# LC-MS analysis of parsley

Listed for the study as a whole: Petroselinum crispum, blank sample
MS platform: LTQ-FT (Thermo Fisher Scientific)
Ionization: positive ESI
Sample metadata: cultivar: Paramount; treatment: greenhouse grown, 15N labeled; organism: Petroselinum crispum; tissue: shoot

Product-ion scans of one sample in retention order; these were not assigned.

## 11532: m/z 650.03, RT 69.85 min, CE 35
632.51 <209>
631.76 <565>
631.03 <999>
621.00 <107>
617.42 <102>
616.64 <100>
613.20 <393>
605.12 <143>
587.33 <106>
575.37 <275>
573.12 <127>
541.62 <123>
538.22 <128>
533.50 <120>
518.07 <456>
516.37 <145>
480.27 <110>
475.32 <130>
403.38 <167>
343.15 <101>
339.12 <105>
337.36 <310>
323.61 <243>
316.23 <132>
313.36 <114>
295.27 <105>
279.09 <178>
271.41 <569>

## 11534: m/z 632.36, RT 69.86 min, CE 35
597.24 <29>
596.57 <36>
579.36 <951>
543.45 <23>
435.38 <999>
417.27 <138>

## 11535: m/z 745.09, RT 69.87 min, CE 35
721.94 <50>
721.26 <61>
709.55 <21>
704.00 <999>
571.91 <31>

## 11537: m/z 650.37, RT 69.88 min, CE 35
638.63 <54>
636.29 <45>
632.13 <532>
615.53 <42>
613.91 <52>
607.37 <47>
606.49 <60>
599.90 <41>
581.37 <42>
579.47 <78>
564.98 <64>
561.26 <33>
557.14 <33>
519.09 <536>
518.01 <40>
501.00 <116>
483.99 <42>
482.43 <37>
448.21 <40>
416.96 <36>
397.38 <37>
395.34 <77>
328.22 <50>
327.16 <44>
313.17 <55>
277.21 <43>
272.17 <34>
271.21 <999>

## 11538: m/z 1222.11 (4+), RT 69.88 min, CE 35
1912.15 <47>
1681.85 <50>
1573.09 <75>
1491.53 <198>
1486.07 <51>
1485.43 <70>
1408.22 <98>
1369.92 <168>
1345.98 <61>
1222.06 <330>
1176.03 <61>
1126.21 <120>
1090.90 <348>
1090.02 <999>
1069.86 <83>
1063.60 <48>
990.79 <64>
990.13 <277>
979.76 <37>
891.48 <48>
890.47 <40>
878.01 <87>
867.39 <91>
836.42 <67>
778.07 <46>
756.59 <36>
654.91 <45>
430.14 <46>

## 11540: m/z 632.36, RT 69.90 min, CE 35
614.32 <49>
596.80 <68>
579.31 <999>
561.33 <33>
543.30 <27>
435.25 <988>
417.27 <188>

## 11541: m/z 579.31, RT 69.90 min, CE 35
563.33 <303>
562.23 <999>
544.53 <477>
526.44 <280>
514.73 <134>
506.38 <201>
488.52 <117>
452.41 <146>
436.19 <374>
435.05 <174>
412.27 <143>
396.23 <369>
368.31 <326>
367.31 <161>
348.69 <251>
340.15 <116>
339.37 <174>
338.72 <153>
322.40 <155>
311.34 <261>
310.04 <117>
303.43 <142>
269.03 <152>
267.33 <239>
258.44 <117>
239.15 <191>
223.17 <122>
212.06 <137>

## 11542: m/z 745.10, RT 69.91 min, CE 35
728.11 <361>
727.47 <364>
726.56 <652>
720.81 <481>
713.63 <140>
708.34 <119>
703.90 <999>
701.46 <346>
683.62 <119>
671.38 <183>
667.46 <119>
665.28 <140>
629.41 <291>
627.63 <282>
626.82 <164>
614.18 <155>
610.40 <200>
582.40 <346>
527.38 <147>
526.35 <163>
516.56 <126>
485.89 <169>
478.02 <340>
424.67 <120>
363.10 <155>
315.13 <119>
312.13 <140>
279.42 <151>

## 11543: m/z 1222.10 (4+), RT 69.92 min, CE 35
1617.67 <117>
1491.67 <227>
1485.80 <192>
1442.21 <84>
1409.35 <51>
1408.68 <318>
1399.13 <32>
1370.65 <102>
1340.67 <114>
1303.41 <95>
1273.95 <37>
1221.98 <999>
1171.63 <173>
1091.04 <101>
1090.10 <667>
1070.93 <32>
1064.76 <72>
989.92 <233>
980.02 <72>
979.11 <77>
977.78 <150>
891.02 <132>
890.02 <71>
878.01 <151>
751.04 <59>
667.17 <41>
666.37 <51>
623.55 <32>

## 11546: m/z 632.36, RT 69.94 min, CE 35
597.34 <23>
596.73 <20>
579.28 <929>
435.37 <999>
417.37 <156>

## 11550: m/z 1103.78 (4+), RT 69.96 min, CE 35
1733.24 <220>
1688.95 <88>
1524.16 <75>
1426.18 <355>
1420.04 <83>
1409.58 <99>
1377.16 <826>
1371.08 <109>
1352.39 <154>
1342.75 <122>
1327.92 <219>
1312.88 <99>
1294.97 <185>
1262.55 <116>
1234.40 <210>
1204.93 <402>
1155.77 <445>
1154.91 <202>
1151.03 <105>
1117.65 <196>
1089.39 <139>
1073.44 <88>
1069.97 <999>
1032.96 <405>
1027.57 <85>
973.35 <327>
941.41 <298>
811.34 <238>

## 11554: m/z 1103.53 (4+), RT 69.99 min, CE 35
1914.87 <112>
1733.50 <157>
1626.11 <110>
1540.41 <86>
1426.19 <136>
1408.52 <257>
1377.53 <278>
1376.65 <898>
1371.18 <133>
1367.81 <138>
1361.83 <169>
1327.81 <383>
1327.13 <229>
1312.54 <111>
1295.54 <105>
1273.43 <108>
1234.61 <222>
1155.63 <140>
1151.63 <122>
1118.16 <109>
1117.36 <126>
1085.34 <109>
1071.44 <187>
1069.95 <999>
1065.28 <88>
1028.54 <111>
941.35 <447>
417.31 <89>

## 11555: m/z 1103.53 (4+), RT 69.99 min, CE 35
1733.41 <77>
1626.26 <75>
1589.60 <115>
1426.96 <235>
1426.26 <103>
1420.69 <138>
1409.70 <252>
1408.67 <296>
1407.43 <102>
1400.76 <86>
1377.66 <168>
1376.99 <522>
1365.34 <74>
1328.40 <101>
1327.66 <85>
1312.64 <98>
1234.98 <86>
1234.36 <369>
1204.94 <83>
1155.89 <715>
1117.84 <203>
1084.31 <265>
1070.88 <108>
1070.06 <999>
1032.96 <262>
941.57 <157>
811.50 <87>
799.58 <108>

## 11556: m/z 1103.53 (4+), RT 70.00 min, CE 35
1483.69 <96>
1427.07 <240>
1426.42 <83>
1409.84 <187>
1408.97 <245>
1377.67 <523>
1377.05 <141>
1371.39 <86>
1352.41 <103>
1328.23 <272>
1315.74 <47>
1295.79 <101>
1285.72 <44>
1238.67 <44>
1237.83 <78>
1234.88 <160>
1234.22 <107>
1205.46 <357>
1156.18 <379>
1155.57 <86>
1151.87 <67>
1119.46 <47>
1117.91 <64>
1084.62 <114>
1070.39 <999>
1034.08 <60>
1033.37 <534>
1026.29 <84>

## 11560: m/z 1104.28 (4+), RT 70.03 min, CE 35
1851.74 <106>
1733.43 <64>
1626.31 <77>
1426.57 <392>
1409.43 <199>
1408.65 <179>
1379.44 <97>
1377.48 <609>
1376.79 <534>
1371.13 <100>
1361.81 <79>
1352.10 <150>
1328.55 <278>
1327.76 <240>
1295.30 <77>
1235.36 <99>
1234.41 <496>
1205.32 <285>
1155.83 <301>
1117.71 <293>
1084.68 <111>
1070.86 <95>
1070.00 <999>
1066.14 <129>
1033.04 <302>
1022.31 <135>
941.42 <124>
711.17 <82>

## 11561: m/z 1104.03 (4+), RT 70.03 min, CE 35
1851.06 <70>
1676.35 <73>
1590.20 <80>
1589.33 <83>
1426.64 <262>
1425.95 <75>
1409.38 <253>
1408.51 <168>
1376.86 <774>
1370.95 <200>
1350.18 <73>
1332.94 <124>
1328.06 <203>
1327.21 <340>
1294.46 <269>
1234.13 <539>
1205.13 <378>
1166.83 <87>
1155.54 <535>
1118.06 <137>
1084.56 <217>
1072.40 <113>
1069.97 <999>
1062.62 <83>
1032.85 <332>
1022.96 <196>
1022.27 <128>
941.27 <165>

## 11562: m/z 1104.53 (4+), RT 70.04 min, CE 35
1676.57 <44>
1426.97 <115>
1409.45 <147>
1388.85 <54>
1382.02 <52>
1378.04 <95>
1377.30 <306>
1371.82 <69>
1353.42 <42>
1352.50 <43>
1328.60 <129>
1327.91 <103>
1295.27 <74>
1234.78 <242>
1228.73 <69>
1205.16 <150>
1156.64 <70>
1155.99 <234>
1117.49 <129>
1085.07 <58>
1084.29 <66>
1071.42 <68>
1070.33 <999>
1065.63 <92>
1060.70 <43>
1033.53 <163>
947.20 <76>
711.15 <43>

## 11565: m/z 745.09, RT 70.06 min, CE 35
721.70 <118>
720.93 <25>
703.90 <999>
673.88 <31>
571.92 <29>

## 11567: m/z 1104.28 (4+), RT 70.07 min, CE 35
1676.32 <126>
1625.83 <96>
1426.77 <83>
1426.03 <70>
1409.58 <165>
1408.86 <381>
1408.13 <87>
1388.72 <81>
1377.16 <999>
1371.29 <110>
1327.81 <703>
1312.50 <115>
1234.59 <208>
1233.94 <92>
1228.63 <148>
1204.96 <261>
1155.93 <499>
1155.29 <85>
1117.60 <264>
1085.04 <70>
1070.87 <93>
1070.01 <416>
1066.28 <70>
1033.19 <384>
1028.87 <102>
947.42 <79>
941.35 <104>
811.40 <65>

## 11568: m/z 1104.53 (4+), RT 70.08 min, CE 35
1733.75 <27>
1676.71 <37>
1675.95 <27>
1590.65 <33>
1482.94 <28>
1461.67 <28>
1426.68 <274>
1410.33 <36>
1409.60 <156>
1408.78 <147>
1377.49 <684>
1371.30 <43>
1352.30 <30>
1339.60 <29>
1328.04 <261>
1313.61 <33>
1234.71 <315>
1205.46 <160>
1156.53 <54>
1155.78 <350>
1117.72 <136>
1084.69 <52>
1071.39 <51>
1070.23 <999>
1065.93 <32>
1061.04 <27>
1059.10 <26>
1033.19 <157>

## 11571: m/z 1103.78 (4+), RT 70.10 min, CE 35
1795.84 <87>
1426.19 <271>
1409.39 <109>
1408.17 <163>
1400.22 <123>
1392.63 <137>
1376.51 <999>
1371.16 <184>
1341.72 <66>
1327.12 <426>
1263.79 <71>
1238.45 <95>
1233.92 <676>
1205.02 <279>
1204.38 <352>
1155.25 <373>
1151.66 <69>
1117.49 <102>
1083.69 <260>
1071.16 <197>
1070.24 <124>
1069.57 <542>
1033.39 <82>
1032.46 <393>
1026.04 <78>
1021.87 <161>
941.22 <218>
811.47 <66>

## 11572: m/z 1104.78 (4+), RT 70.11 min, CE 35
1734.17 <52>
1733.43 <60>
1676.67 <43>
1626.66 <50>
1541.38 <48>
1427.55 <112>
1426.72 <318>
1410.14 <60>
1409.38 <316>
1377.65 <770>
1352.41 <42>
1328.93 <156>
1328.21 <188>
1295.64 <54>
1235.58 <120>
1234.79 <230>
1206.27 <41>
1205.54 <269>
1156.46 <332>
1155.78 <73>
1118.12 <195>
1084.81 <169>
1072.44 <65>
1070.54 <999>
1060.89 <79>
1036.21 <44>
1033.36 <324>
711.08 <43>

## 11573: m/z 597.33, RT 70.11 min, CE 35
589.42 <100>
579.36 <999>
561.29 <310>
553.26 <430>
550.81 <135>
537.53 <89>
511.13 <165>
489.44 <96>
481.69 <66>
477.05 <68>
467.32 <100>
435.37 <160>
433.12 <599>
431.15 <157>
425.37 <65>
423.29 <228>
409.12 <66>
383.37 <118>
369.69 <73>
368.91 <210>
367.20 <145>
340.53 <93>
327.22 <103>
303.30 <73>
285.02 <107>
279.06 <78>
246.88 <63>
241.28 <77>

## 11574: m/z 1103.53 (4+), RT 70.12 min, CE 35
1425.82 <78>
1408.21 <106>
1394.55 <88>
1377.21 <81>
1376.43 <481>
1351.91 <103>
1351.12 <98>
1337.74 <95>
1327.57 <307>
1266.69 <133>
1236.46 <96>
1233.62 <384>
1228.89 <88>
1155.64 <298>
1154.81 <231>
1116.16 <152>
1084.97 <100>
1069.42 <999>
1064.80 <201>
1048.12 <98>
1021.59 <176>
974.36 <86>
947.29 <101>
941.38 <222>
793.42 <80>
663.61 <123>
499.46 <90>
431.31 <88>

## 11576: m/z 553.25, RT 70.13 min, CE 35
535.27 <21>
477.22 <73>
423.13 <88>
405.18 <999>

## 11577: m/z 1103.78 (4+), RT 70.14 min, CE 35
1732.57 <223>
1624.98 <136>
1532.65 <142>
1409.18 <164>
1408.32 <421>
1399.36 <255>
1376.50 <999>
1351.49 <200>
1327.10 <338>
1313.33 <135>
1299.73 <176>
1294.88 <140>
1294.12 <228>
1234.23 <433>
1233.29 <299>
1204.12 <359>
1155.36 <475>
1117.33 <957>
1083.91 <229>
1070.36 <656>
1069.54 <647>
1065.23 <325>
1059.86 <255>
1036.09 <126>
1032.87 <673>
973.41 <165>
941.35 <353>
595.49 <168>

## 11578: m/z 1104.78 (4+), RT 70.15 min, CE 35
1807.89 <55>
1733.77 <43>
1675.76 <39>
1427.77 <49>
1426.92 <181>
1410.46 <113>
1409.66 <201>
1378.44 <41>
1377.61 <654>
1371.72 <103>
1353.36 <39>
1352.56 <41>
1328.43 <379>
1313.43 <44>
1295.91 <63>
1234.69 <210>
1205.42 <182>
1156.17 <342>
1118.64 <80>
1117.91 <141>
1086.48 <38>
1085.07 <91>
1070.51 <999>
1065.88 <92>
1034.09 <66>
1033.40 <201>
1026.39 <49>
947.41 <47>

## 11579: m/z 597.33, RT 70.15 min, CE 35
579.45 <999>
578.65 <311>
572.86 <118>
553.23 <298>
552.55 <98>
551.04 <59>
539.02 <164>
537.11 <55>
521.10 <84>
519.35 <99>
511.35 <51>
509.49 <72>
483.41 <95>
477.30 <57>
474.89 <57>
463.57 <48>
451.39 <97>
435.30 <66>
433.15 <303>
401.31 <75>
376.07 <84>
353.37 <74>
349.18 <49>
311.40 <85>
283.32 <63>
261.37 <65>
240.96 <90>
195.13 <70>

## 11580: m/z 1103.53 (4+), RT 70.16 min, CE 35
1990.95 <236>
1687.59 <99>
1589.90 <94>
1506.94 <76>
1460.63 <78>
1408.89 <221>
1408.03 <104>
1380.43 <91>
1376.23 <999>
1331.29 <83>
1326.70 <373>
1293.79 <163>
1233.56 <198>
1204.73 <138>
1204.07 <433>
1154.92 <296>
1117.13 <101>
1083.98 <150>
1078.60 <101>
1072.60 <86>
1069.92 <458>
1069.22 <531>
1059.89 <77>
1032.42 <117>
1022.18 <130>
941.61 <103>
811.18 <197>
657.36 <77>

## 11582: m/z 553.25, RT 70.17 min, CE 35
477.13 <71>
423.11 <82>
405.15 <999>

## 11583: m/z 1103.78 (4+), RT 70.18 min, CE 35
1732.44 <129>
1558.24 <83>
1425.71 <228>
1408.90 <124>
1408.07 <275>
1377.26 <303>
1376.55 <533>
1352.21 <102>
1333.01 <85>
1328.37 <79>
1327.52 <352>
1293.99 <140>
1234.68 <169>
1233.64 <285>
1224.80 <105>
1204.91 <220>
1155.88 <385>
1155.13 <335>
1117.53 <325>
1070.94 <137>
1070.19 <116>
1069.49 <999>
1063.31 <88>
1057.62 <83>
1033.55 <103>
1032.58 <300>
941.33 <106>
645.22 <93>

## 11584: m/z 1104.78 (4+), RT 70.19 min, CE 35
1808.26 <47>
1733.54 <78>
1676.67 <51>
1626.39 <75>
1590.76 <52>
1426.93 <309>
1410.77 <48>
1410.12 <127>
1409.51 <360>
1377.56 <595>
1371.69 <90>
1352.36 <130>
1328.44 <382>
1327.78 <82>
1322.48 <75>
1313.42 <52>
1295.45 <68>
1235.45 <62>
1234.81 <260>
1205.49 <236>
1156.25 <325>
1117.96 <202>
1084.70 <49>
1071.57 <50>
1070.55 <999>
1065.92 <63>
1033.47 <327>
1026.95 <52>

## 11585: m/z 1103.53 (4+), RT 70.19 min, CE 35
1950.80 <132>
1731.77 <213>
1425.21 <168>
1424.11 <87>
1419.57 <169>
1408.54 <231>
1407.31 <461>
1376.22 <809>
1370.08 <172>
1327.24 <569>
1313.10 <137>
1295.15 <86>
1294.16 <114>
1236.80 <178>
1233.85 <174>
1204.36 <260>
1155.16 <401>
1116.63 <182>
1085.10 <157>
1074.85 <113>
1072.14 <156>
1069.55 <999>
974.28 <102>
973.40 <109>
947.26 <157>
828.20 <89>
811.42 <283>
461.14 <100>

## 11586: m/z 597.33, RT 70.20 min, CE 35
579.29 <999>
565.28 <147>
553.19 <408>
537.26 <296>
531.63 <100>
523.77 <207>
511.63 <143>
509.31 <231>
502.95 <159>
469.24 <97>
465.13 <111>
463.09 <200>
453.72 <97>
451.33 <105>
435.42 <106>
433.16 <456>
429.54 <104>
426.65 <199>
425.40 <263>
417.47 <112>
389.28 <106>
385.37 <96>
367.18 <91>
352.14 <137>
335.47 <206>
310.91 <107>
303.40 <184>
227.34 <100>

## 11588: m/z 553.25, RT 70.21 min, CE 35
477.13 <82>
423.20 <95>
405.21 <999>
404.52 <133>

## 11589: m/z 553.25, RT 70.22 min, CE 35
535.26 <26>
478.28 <26>
477.17 <73>
424.09 <28>
423.02 <140>
406.20 <306>
405.23 <999>

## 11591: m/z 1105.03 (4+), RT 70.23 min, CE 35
1852.29 <53>
1483.94 <82>
1427.25 <257>
1421.37 <51>
1409.80 <329>
1378.48 <169>
1377.77 <531>
1372.30 <65>
1369.01 <76>
1352.71 <57>
1339.85 <47>
1328.78 <331>
1235.42 <160>
1234.60 <131>
1205.76 <405>
1156.62 <389>
1155.99 <191>
1118.15 <136>
1085.28 <70>
1073.61 <51>
1071.70 <205>
1070.53 <999>
1066.15 <108>
1063.66 <49>
1034.51 <58>
1033.66 <104>
947.49 <50>
939.89 <53>

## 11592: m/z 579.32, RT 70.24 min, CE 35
561.23 <999>
543.29 <313>
533.28 <82>
525.35 <81>
505.09 <115>
487.11 <78>
483.25 <72>
451.30 <133>
435.28 <347>
417.27 <103>
413.37 <87>
395.30 <332>
367.29 <454>
351.24 <69>
349.32 <102>
343.35 <103>
339.27 <329>
321.12 <117>
311.29 <146>
303.23 <130>
293.17 <112>
275.08 <146>
269.12 <225>
267.23 <296>
247.34 <67>
241.09 <119>
239.19 <106>
211.09 <60>

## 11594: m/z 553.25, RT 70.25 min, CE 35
478.26 <26>
477.18 <79>
424.13 <25>
423.15 <115>
406.22 <297>
405.18 <999>

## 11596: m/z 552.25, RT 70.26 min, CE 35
534.18 <39>
477.18 <36>
476.19 <87>
423.06 <35>
422.05 <115>
405.31 <477>
404.20 <999>
309.97 <26>

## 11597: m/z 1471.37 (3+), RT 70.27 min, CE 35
1937.11 <69>
1899.42 <56>
1823.44 <74>
1795.90 <64>
1784.71 <101>
1710.79 <65>
1691.88 <77>
1642.80 <62>
1625.84 <99>
1597.44 <62>
1595.52 <120>
1594.63 <163>
1483.04 <86>
1409.68 <119>
1408.66 <999>
1400.57 <128>
1351.09 <71>
1343.97 <60>
1295.75 <118>
1295.12 <466>
1238.48 <104>
1237.46 <119>
1181.11 <121>
1161.25 <60>
1152.36 <66>
1059.09 <150>
1040.47 <73>
967.35 <108>

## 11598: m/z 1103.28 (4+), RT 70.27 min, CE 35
1989.93 <310>
1769.62 <335>
1732.64 <999>
1521.44 <275>
1482.53 <262>
1383.27 <458>
1378.08 <203>
1376.12 <652>
1366.58 <629>
1179.32 <216>
1164.65 <166>
1155.30 <932>
1117.26 <726>
1085.13 <650>
1069.34 <314>
1032.51 <859>
955.30 <198>
941.67 <400>
812.32 <215>
767.41 <201>
695.18 <152>
691.41 <213>
683.04 <445>
582.26 <261>
580.27 <129>
516.47 <235>
311.36 <703>
310.16 <128>

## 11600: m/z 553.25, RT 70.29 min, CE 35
535.33 <22>
478.29 <29>
477.14 <62>
424.08 <32>
423.06 <134>
406.25 <305>
405.27 <999>

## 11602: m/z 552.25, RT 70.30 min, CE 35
534.43 <31>
477.34 <27>
476.21 <66>
423.10 <56>
422.01 <110>
405.25 <456>
404.25 <999>
180.02 <24>

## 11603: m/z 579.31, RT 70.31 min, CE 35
562.14 <140>
561.24 <999>
543.23 <424>
533.27 <110>
525.36 <236>
519.47 <210>
505.34 <263>
487.21 <242>
451.29 <139>
435.34 <619>
417.15 <107>
395.18 <440>
377.23 <160>
367.22 <554>
349.19 <218>
339.20 <481>
325.28 <110>
321.21 <190>
311.06 <315>
309.34 <113>
293.12 <230>
285.15 <192>
275.06 <143>
269.24 <261>
267.27 <288>
257.20 <148>
239.07 <161>
211.19 <105>

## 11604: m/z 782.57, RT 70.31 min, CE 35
764.75 <31>
764.12 <52>
738.55 <36>
711.14 <59>
696.27 <112>
695.30 <76>
649.93 <379>
644.51 <53>
643.29 <42>
620.39 <65>
614.21 <72>
606.22 <95>
602.32 <56>
588.33 <68>
575.95 <34>
572.86 <60>
559.24 <52>
521.61 <49>
519.42 <40>
507.38 <43>
494.38 <38>
488.26 <45>
467.49 <117>
425.61 <34>
402.09 <999>
401.31 <558>
400.58 <57>
292.08 <34>

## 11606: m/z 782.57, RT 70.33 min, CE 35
774.25 <44>
765.29 <40>
764.42 <62>
750.30 <58>
735.95 <116>
733.97 <56>
706.63 <77>
695.83 <75>
682.92 <65>
651.43 <70>
650.30 <227>
649.57 <133>
623.60 <55>
620.50 <34>
606.00 <71>
601.62 <67>
564.21 <42>
530.04 <67>
520.32 <48>
479.76 <34>
477.43 <55>
443.13 <57>
434.41 <50>
402.17 <999>
401.19 <670>
323.37 <34>
304.19 <30>
271.40 <73>

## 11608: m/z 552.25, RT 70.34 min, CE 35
534.23 <41>
533.55 <27>
477.16 <46>
476.22 <74>
423.10 <39>
422.08 <90>
405.23 <534>
404.21 <999>

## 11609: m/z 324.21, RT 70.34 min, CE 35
268.09 <999>
212.02 <31>

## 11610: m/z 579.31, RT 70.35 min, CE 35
561.31 <999>
549.54 <154>
543.36 <546>
525.12 <125>
519.27 <137>
515.30 <190>
505.37 <166>
491.38 <105>
465.37 <114>
451.34 <240>
435.35 <586>
419.57 <115>
417.38 <123>
411.18 <178>
395.32 <765>
377.21 <238>
367.17 <837>
349.27 <323>
339.30 <435>
337.25 <103>
321.21 <219>
315.53 <112>
311.17 <428>
293.30 <239>
274.97 <191>
269.07 <326>
267.17 <314>
241.23 <160>

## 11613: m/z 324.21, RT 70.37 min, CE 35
268.12 <999>
212.12 <35>
